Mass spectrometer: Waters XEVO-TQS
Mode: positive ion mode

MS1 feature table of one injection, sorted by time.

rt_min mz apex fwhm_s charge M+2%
6.78 812.378 2.3e7 24 - -
6.78 812.698 2.1e7 24 - -
6.78 812.634 2.1e7 24 - -
6.78 812.058 2.0e7 29 - -
6.78 812.762 1.9e7 27 - -
6.78 813.403 1.9e7 27 - -
6.78 268.805 1.8e7 12 - -
6.78 813.339 1.7e7 24 - -
6.78 813.659 1.6e7 22 - -
6.78 251.835 1.5e7 12 - -
6.78 268.676 1.5e7 8 - -
6.78 835.938 1.5e7 29 - -
6.78 812.890 1.5e7 27 - -
6.78 813.595 1.4e7 27 - -
6.78 837.858 1.3e7 27 - -
6.78 838.434 1.2e7 24 - -
6.78 813.787 1.1e7 22 - -
6.78 758.601 1.1e7 12 - -
6.78 811.930 1.1e7 27 - -
6.78 251.643 1.1e7 10 - -
6.78 700.342 9.9e6 8 - -
6.78 813.915 9.8e6 24 - -
6.78 814.107 9.7e6 18 - -
6.78 814.235 9.6e6 18 - -
6.78 758.089 9.4e6 10 - -
6.78 251.515 9.2e6 10 - -
6.78 612.376 8.7e6 12 - -
6.78 832.353 8.4e6 8 - -
6.81 812.442 2.6e7 20 - -
6.81 812.122 1.9e7 29 - -
6.81 251.964 1.4e7 12 - -
6.81 814.043 1.2e7 20 - -
6.81 758.345 1.2e7 10 - -
6.81 813.979 1.1e7 16 - -
6.81 252.284 9.7e6 10 - -
6.81 227.054 8.9e6 10 - -
6.81 253.885 8.9e6 8 - -
6.85 812.250 2.3e7 24 - -
6.85 811.994 1.5e7 27 - -
6.85 813.531 1.5e7 27 - -
6.85 813.723 1.4e7 24 - -
6.85 758.281 1.3e7 14 - -
6.85 364.724 1.3e7 10 - -
6.85 365.172 1.3e7 16 - -
6.85 758.217 1.3e7 20 - -
6.88 812.186 2.0e7 29 - -
6.95 145.405 7.0e7 20 - -
6.95 145.469 4.5e7 16 - -
6.98 521.783 1.2e8 6 - -
6.98 521.270 1.2e8 6 - -
6.98 499.566 1.2e8 6 - -
6.98 521.847 1.2e8 6 - -
6.98 543.615 1.2e8 8 - -
6.98 543.487 1.2e8 10 - -
6.98 499.310 1.2e8 6 - -
6.98 499.502 1.2e8 6 - -
6.98 499.630 1.2e8 6 - -
6.98 543.423 1.2e8 6 - -
6.98 521.206 1.2e8 6 - -
6.98 499.758 1.2e8 6 - -
6.98 521.975 1.1e8 6 - -
6.98 543.551 1.1e8 6 - -
6.98 543.359 1.1e8 6 - -
6.98 521.142 1.1e8 8 - -
6.98 543.295 1.1e8 6 - -
6.98 521.911 1.1e8 6 - -
6.98 499.694 1.1e8 6 - -
6.98 499.822 1.1e8 6 - -
6.98 543.807 1.1e8 8 - -
6.98 499.950 1.1e8 6 - -
6.98 499.886 1.1e8 6 - -
6.98 499.246 1.1e8 6 - -
6.98 543.871 1.0e8 6 - -
6.98 543.679 1.0e8 8 - -
6.98 521.014 1.0e8 10 - -
6.98 499.054 1.0e8 10 - -
6.98 543.743 1.0e8 8 - -
6.98 521.078 1.0e8 6 - -
6.98 499.182 9.9e7 6 - -
6.98 499.118 9.8e7 10 - -
6.98 543.231 9.7e7 10 - -
6.98 543.167 9.7e7 6 - -
6.98 543.103 9.6e7 10 - -
6.98 565.383 9.5e7 12 - -
6.98 543.999 9.2e7 10 - -
6.98 565.511 8.8e7 12 - -
6.98 543.039 8.8e7 6 - -
6.98 565.767 8.5e7 12 - -
6.98 565.575 8.3e7 12 - -
6.98 565.447 8.3e7 12 - -
6.98 565.895 8.2e7 12 - -
6.98 498.990 8.0e7 10 - -
6.98 498.926 8.0e7 10 - -
6.98 498.862 7.9e7 10 - -
6.98 477.413 7.9e7 8 - -
6.98 477.477 7.9e7 8 - -
6.98 565.319 7.6e7 10 - -
6.98 477.285 7.6e7 8 - -
6.98 565.639 7.4e7 12 - -
6.98 477.349 7.2e7 8 - -
6.98 477.221 6.5e7 10 - -
6.98 147.326 5.4e7 20 - -
6.98 148.863 5.0e7 8 - -
7.02 849.958 1.2e8 6 - -
7.02 717.884 1.2e8 8 - -
7.02 806.232 1.2e8 6 - -
7.02 717.948 1.2e8 8 - -
7.02 806.296 1.2e8 6 - -
7.02 718.012 1.2e8 8 - -
7.02 762.186 1.2e8 8 - -
7.02 762.250 1.2e8 6 - -
7.02 718.076 1.1e8 8 - -
7.02 806.360 1.1e8 6 - -
7.02 762.314 1.1e8 8 - -
7.02 717.820 1.1e8 8 - -
7.02 762.378 1.0e8 6 - -
7.02 806.424 1.0e8 6 - -
7.02 718.140 1.0e8 8 - -
7.02 847.845 1.0e8 6 - -
7.02 715.771 9.6e7 8 - -
7.02 718.204 9.3e7 8 - -
7.02 803.800 8.6e7 6 - -
7.02 718.268 8.5e7 8 - -
7.05 540.478 1.2e8 6 - -
7.05 585.230 1.2e8 6 - -
7.05 540.414 1.2e8 6 - -
7.05 539.966 1.2e8 6 - -
7.05 629.534 1.2e8 6 - -
7.05 627.805 1.2e8 6 - -
7.05 583.822 1.2e8 6 - -
7.05 629.470 1.1e8 6 - -
7.05 673.709 1.1e8 8 - -
7.05 540.542 1.1e8 6 - -
7.05 629.598 1.1e8 6 - -
7.05 673.965 1.0e8 8 - -
7.05 673.837 1.0e8 6 - -
7.05 673.773 1.0e8 8 - -
7.05 585.358 1.0e8 6 - -
7.05 585.422 8.9e7 6 - -
7.05 627.741 6.4e7 6 - -
7.12 654.439 4.7e7 8 - -
7.19 656.231 3.0e7 10 - -
7.26 589.968 1.2e8 8 - -
7.26 362.803 1.2e8 18 - -
7.26 590.736 1.2e8 8 - -
7.26 590.672 1.2e8 8 - -
7.26 635.040 1.2e8 10 - -
7.26 363.123 1.2e8 12 - -
7.26 678.575 1.2e8 8 - -
7.26 634.912 1.1e8 8 - -
7.26 363.251 1.1e8 12 - -
7.26 678.063 1.1e8 8 - -
7.26 590.800 1.1e8 8 - -
7.26 590.992 1.1e8 8 - -
7.26 363.187 1.0e8 27 - -
7.26 590.864 1.0e8 8 - -
7.26 363.315 9.4e7 12 - -
7.26 363.379 9.2e7 18 - -
7.26 363.444 8.8e7 16 - -
7.26 363.508 6.5e7 16 - -
7.26 363.572 5.7e7 16 - -
7.26 363.636 5.0e7 12 - -
7.26 658.344 3.4e7 20 - -
7.29 546.176 1.2e8 8 - -
7.29 546.240 1.2e8 8 - -
7.29 546.368 1.2e8 8 - -
7.29 546.496 1.2e8 8 - -
7.29 546.560 1.1e8 8 - -
7.29 546.048 1.1e8 8 - -
7.29 546.112 1.1e8 8 - -
7.29 502.319 1.1e8 10 - -
7.29 546.432 1.1e8 8 - -
7.29 502.447 1.0e8 10 - -
7.29 590.928 1.0e8 8 - -
7.29 502.383 1.0e8 8 - -
7.29 546.624 1.0e8 8 - -
7.29 502.191 9.8e7 8 - -
7.29 502.255 9.6e7 8 - -
7.29 502.063 9.5e7 6 - -
7.29 545.984 9.3e7 8 - -
7.29 502.511 9.1e7 8 - -
7.29 358.321 8.7e7 16 - -
7.29 501.999 8.3e7 6 - -
7.29 502.703 6.4e7 10 - -
7.29 458.397 5.5e7 10 - -
7.29 458.333 4.8e7 8 - -
7.29 458.589 4.8e7 8 - -
7.29 464.800 3.9e7 10 - -
7.29 658.216 3.8e7 20 - -
7.29 658.408 3.8e7 51 - -
7.29 358.257 3.8e7 10 - -
7.29 658.856 3.6e7 24 - -
7.29 464.992 3.6e7 10 - -
7.29 463.007 3.4e7 12 - -
7.32 658.536 4.2e7 24 - -
7.32 658.152 3.8e7 22 - -
7.32 464.928 3.7e7 12 - -
7.32 658.088 3.7e7 22 - -
7.32 658.280 3.5e7 20 - -
7.32 658.984 3.4e7 24 - -
7.32 659.112 3.1e7 24 - -
7.36 526.392 4.9e7 8 - -
7.36 526.200 4.3e7 8 - -
7.36 526.264 4.3e7 8 - -
7.36 658.472 4.1e7 27 - -
7.36 659.048 3.5e7 18 - -
7.36 658.920 3.4e7 22 - -
7.36 658.024 3.4e7 24 - -
7.39 761.482 4.0e7 8 - -
7.39 805.272 3.9e7 8 - -
7.39 805.400 3.1e7 8 - -
7.43 716.860 4.9e7 49 - -
7.43 716.988 4.8e7 49 - -
7.43 717.180 4.4e7 10 - -
7.43 717.372 4.0e7 10 - -
7.43 717.308 3.9e7 10 - -
7.43 761.546 3.3e7 8 - -
7.46 672.685 6.5e7 18 - -
7.46 672.813 6.4e7 14 - -
7.46 672.749 6.2e7 14 - -
7.46 672.941 5.7e7 16 - -
7.46 673.133 5.5e7 16 - -
7.46 673.069 5.4e7 16 - -
7.46 673.005 5.1e7 29 - -
7.46 673.197 4.5e7 8 - -
7.46 717.436 3.7e7 10 - -
7.49 628.446 8.5e7 18 - -
7.49 628.318 8.3e7 18 - -
7.49 628.190 8.3e7 14 - -
7.49 628.574 8.1e7 20 - -
7.49 628.254 8.1e7 16 - -
7.49 628.510 8.0e7 14 - -
7.49 672.109 7.4e7 18 - -
7.49 628.126 7.3e7 16 - -
7.49 672.621 7.2e7 16 - -
7.49 672.173 6.9e7 18 - -
7.49 628.702 6.8e7 14 - -
7.49 628.894 5.5e7 12 - -
7.49 628.766 5.4e7 14 - -
7.49 671.981 5.4e7 35 - -
7.49 672.877 5.1e7 16 - -
7.49 628.958 5.1e7 20 - -
7.49 628.830 4.9e7 12 - -
7.49 629.022 4.4e7 12 - -
7.49 629.086 4.3e7 14 - -
7.49 629.214 4.3e7 12 - -
7.49 629.150 4.0e7 12 - -
7.49 673.325 3.9e7 8 - -
7.49 629.278 3.8e7 12 - -
7.53 819.869 1.1e8 6 - -
7.53 584.462 8.8e7 14 - -
7.53 584.398 8.5e7 14 - -
7.53 584.270 8.1e7 14 - -
7.53 584.334 8.1e7 14 - -
7.53 584.590 8.0e7 14 - -
7.53 628.382 8.0e7 16 - -
7.53 584.526 7.8e7 14 - -
7.53 584.206 7.6e7 14 - -
7.53 584.142 7.3e7 14 - -
7.53 628.638 7.0e7 20 - -
7.53 584.654 6.7e7 14 - -
7.53 584.078 6.7e7 16 - -
7.53 628.062 6.4e7 18 - -
7.53 584.014 6.4e7 16 - -
7.53 584.718 6.3e7 10 - -
7.53 627.997 5.9e7 20 - -
7.53 583.950 5.2e7 10 - -
7.53 584.846 5.0e7 12 - -
7.53 584.910 4.7e7 14 - -
7.53 585.038 4.5e7 12 - -
7.53 627.933 4.1e7 14 - -
7.56 644.195 9.1e7 8 - -
7.56 540.350 8.4e7 14 - -
7.56 540.414 8.1e7 14 - -
7.56 540.286 8.0e7 14 - -
7.56 644.067 7.9e7 6 - -
7.56 540.478 7.9e7 12 - -
7.56 540.542 7.2e7 14 - -
7.56 540.222 7.1e7 14 - -
7.56 540.030 6.7e7 14 - -
7.56 540.158 6.5e7 16 - -
7.56 540.606 6.5e7 12 - -
7.56 540.670 6.3e7 12 - -
7.56 540.734 5.7e7 12 - -
7.56 539.966 5.7e7 12 - -
7.56 540.798 5.5e7 8 - -
7.56 584.782 5.4e7 10 - -
7.56 540.862 5.1e7 12 - -
7.56 584.974 4.4e7 14 - -
7.56 585.102 3.8e7 10 - -
7.56 585.166 3.7e7 8 - -
7.56 583.886 3.7e7 8 - -
7.60 540.093 6.5e7 14 - -
7.60 496.429 5.4e7 10 - -
7.60 496.236 5.4e7 10 - -
7.60 496.365 5.2e7 10 - -
7.60 496.493 5.2e7 10 - -
7.60 496.108 5.0e7 8 - -
7.60 496.173 4.8e7 10 - -
7.60 540.926 4.7e7 8 - -
7.60 496.301 4.6e7 14 - -
7.60 496.557 4.5e7 10 - -
7.60 730.560 4.5e7 8 - -
7.60 496.044 4.4e7 10 - -
7.60 730.432 4.4e7 8 - -
7.60 496.621 4.3e7 10 - -
7.60 730.496 4.1e7 8 - -
7.60 540.990 3.9e7 8 - -
7.60 730.176 3.8e7 8 - -
7.60 496.749 3.4e7 8 - -
7.63 686.385 5.0e7 10 - -
7.63 686.258 4.9e7 8 - -
7.63 686.514 4.8e7 8 - -
7.63 686.578 4.8e7 8 - -
7.63 686.321 4.8e7 8 - -
7.63 686.129 4.6e7 8 - -
7.63 686.193 4.4e7 10 - -
7.63 686.450 4.4e7 8 - -
7.63 730.240 4.3e7 8 - -
7.63 730.368 4.3e7 8 - -
7.63 730.304 3.9e7 8 - -
7.63 495.980 3.9e7 8 - -
7.63 686.770 3.8e7 8 - -
7.63 496.685 3.8e7 10 - -
7.66 642.211 5.3e7 12 - -
7.66 642.595 5.2e7 10 - -
7.66 642.403 5.1e7 10 - -
7.66 642.531 5.0e7 12 - -
7.66 642.467 5.0e7 12 - -
7.66 642.274 4.8e7 10 - -
7.66 642.146 4.7e7 10 - -
7.66 643.043 4.7e7 8 - -
7.66 642.338 4.4e7 10 - -
7.66 642.659 4.4e7 10 - -
7.66 642.723 4.2e7 10 - -
7.66 642.082 4.2e7 8 - -
7.66 642.787 4.1e7 8 - -
7.66 642.851 3.6e7 8 - -
7.70 598.995 4.7e7 8 - -
7.70 598.803 4.3e7 8 - -
7.70 599.123 4.0e7 8 - -
7.73 598.291 5.5e7 12 - -
7.73 598.547 5.4e7 12 - -
7.73 598.419 5.4e7 12 - -
7.73 598.611 5.3e7 10 - -
7.73 598.227 5.1e7 12 - -
7.73 598.483 5.1e7 12 - -
7.73 598.355 5.1e7 10 - -
7.73 598.163 5.1e7 10 - -
7.73 598.099 5.1e7 10 - -
7.73 598.675 5.0e7 10 - -
7.73 598.739 4.5e7 10 - -
7.73 599.059 4.0e7 8 - -
7.73 598.931 3.9e7 8 - -
7.73 599.187 3.5e7 8 - -
7.77 554.115 5.7e7 12 - -
7.77 554.243 5.6e7 12 - -
7.77 554.307 5.6e7 10 - -
7.77 554.435 5.5e7 12 - -
7.77 554.627 5.4e7 10 - -
7.77 554.179 5.2e7 10 - -
7.77 554.371 5.1e7 12 - -
7.77 554.499 5.0e7 12 - -
7.77 554.563 4.8e7 10 - -
7.77 554.051 4.6e7 10 - -
7.77 553.987 4.3e7 10 - -
7.77 554.691 4.3e7 10 - -
7.77 554.755 3.9e7 8 - -
7.77 358.257 3.5e7 8 - -
7.77 744.773 3.4e7 10 - -
7.77 59.075 3.3e7 10 - -
7.77 745.157 3.3e7 8 - -
7.77 745.029 3.0e7 8 - -
7.77 59.139 3.0e7 8 - -
7.77 58.755 2.8e7 8 - -
7.80 744.709 3.8e7 10 - -
7.80 745.093 3.8e7 8 - -
7.80 554.819 3.5e7 8 - -
7.80 744.901 3.4e7 8 - -
7.83 700.534 4.3e7 10 - -
7.83 510.194 4.2e7 8 - -
7.83 510.258 4.1e7 8 - -
7.83 510.322 4.0e7 10 - -
7.83 510.130 4.0e7 8 - -
7.83 510.450 3.9e7 8 - -
7.83 510.514 3.9e7 8 - -
7.83 510.578 3.7e7 8 - -
7.83 510.066 3.5e7 8 - -
7.83 700.854 2.9e7 8 - -
7.83 659.304 2.6e7 10 - -
7.87 700.342 4.7e7 10 - -
7.87 700.406 4.7e7 12 - -
7.87 700.598 4.5e7 10 - -
7.87 700.214 4.4e7 10 - -
7.87 700.470 4.3e7 10 - -
7.87 700.278 4.3e7 10 - -
7.87 700.150 4.1e7 10 - -
7.87 700.662 4.0e7 10 - -
7.87 744.581 3.8e7 14 - -
7.87 700.726 3.8e7 10 - -
